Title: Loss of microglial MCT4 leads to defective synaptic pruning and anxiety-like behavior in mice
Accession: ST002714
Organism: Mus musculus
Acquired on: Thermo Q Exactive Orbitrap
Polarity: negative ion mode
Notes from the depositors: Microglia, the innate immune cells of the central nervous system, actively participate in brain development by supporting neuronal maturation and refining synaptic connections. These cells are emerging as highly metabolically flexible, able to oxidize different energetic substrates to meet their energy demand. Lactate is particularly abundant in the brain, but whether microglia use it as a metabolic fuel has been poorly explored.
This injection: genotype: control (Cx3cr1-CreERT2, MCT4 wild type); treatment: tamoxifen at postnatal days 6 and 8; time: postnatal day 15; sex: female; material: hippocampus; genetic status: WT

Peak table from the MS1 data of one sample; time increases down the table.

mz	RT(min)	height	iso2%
206.010	0.77	1.1e4	-
212.090	0.77	9.9e3	-
196.982	0.78	9.4e4	-
264.970	0.78	9.0e4	-
280.944	0.78	8.5e4	-
360.953	0.78	7.5e4	-
346.973	0.78	7.3e4	-
229.059	0.78	7.2e4	-
278.986	0.78	7.2e4	-
262.976	0.78	7.2e4	-
227.101	0.78	7.1e4	-
460.924	0.78	6.2e4	-
446.909	0.78	5.7e4	-
458.930	0.78	5.4e4	-
362.911	0.78	5.3e4	-
430.935	0.78	4.5e4	-
444.950	0.78	4.5e4	-
360.989	0.78	4.2e4	-
243.075	0.78	4.1e4	-
358.994	0.78	4.1e4	-
556.906	0.78	4.1e4	-
470.987	0.78	4.0e4	-
554.948	0.78	3.8e4	-
512.880	0.78	3.7e4	-
432.893	0.78	3.7e4	-
346.937	0.78	3.5e4	-
456.971	0.78	3.5e4	-
373.010	0.78	3.4e4	-
526.896	0.78	3.1e4	-
610.857	0.78	2.9e4	-
528.854	0.78	2.7e4	-
596.841	0.78	2.7e4	-
594.883	0.78	2.4e4	-
542.891	0.78	2.3e4	-
540.932	0.78	2.3e4	-
387.026	0.78	2.3e4	-
442.956	0.78	2.2e4	-
330.999	0.78	2.2e4	-
542.927	0.78	1.9e4	-
678.844	0.78	1.9e4	-
526.917	0.78	1.9e4	-
428.976	0.78	1.8e4	-
528.911	0.78	1.8e4	-
544.886	0.78	1.8e4	-
510.922	0.78	1.8e4	-
364.945	0.78	1.6e4	-
638.910	0.78	1.5e4	-
171.026	0.78	1.5e4	-
656.842	0.78	1.4e4	-
458.909	0.78	1.3e4	-
442.935	0.78	1.3e4	-
350.929	0.78	1.2e4	-
640.869	0.78	1.2e4	-
403.000	0.78	9.2e4	-
378.921	0.78	8.2e4	-
376.963	0.78	7.8e4	-
486.961	0.78	7.7e4	-
472.945	0.78	7.7e4	-
570.922	0.78	5.0e4	-
568.964	0.78	3.5e4	-
624.872	0.78	2.4e4	-
485.003	0.78	2.0e4	-
652.925	0.78	2.0e4	-
608.899	0.78	1.9e4	-
692.859	0.78	1.6e4	-
113.992	0.78	1.4e4	-
750.901	0.78	1.2e4	-
378.961	0.78	1.1e4	-
488.919	0.79	9.7e4	38
516.950	0.79	6.9e4	-
586.896	0.79	5.8e4	-
500.976	0.79	5.4e4	-
600.912	0.79	4.8e4	-
584.938	0.79	4.4e4	-
474.940	0.79	3.8e4	-
137.995	0.79	2.9e4	-
614.927	0.79	2.8e4	-
598.953	0.79	2.6e4	-
682.915	0.79	2.6e4	-
458.966	0.79	2.5e4	-
668.899	0.79	2.2e4	-
654.885	0.79	2.2e4	-
698.888	0.79	2.2e4	-
640.846	0.79	2.1e4	-
380.919	0.79	1.9e4	-
127.995	0.79	1.9e4	-
572.919	0.79	1.8e4	-
666.941	0.79	1.8e4	-
518.948	0.79	1.6e4	-
722.847	0.79	1.3e4	-
82.002	0.79	1.2e4	-
296.958	0.79	1.1e4	-
448.906	0.79	1.1e4	-
436.906	0.80	9.1e4	-
518.909	0.80	8.7e4	25
504.893	0.80	8.1e4	-
474.903	0.80	6.5e4	-
422.890	0.80	5.9e4	-
450.921	0.80	5.7e4	-
532.924	0.80	5.2e4	-
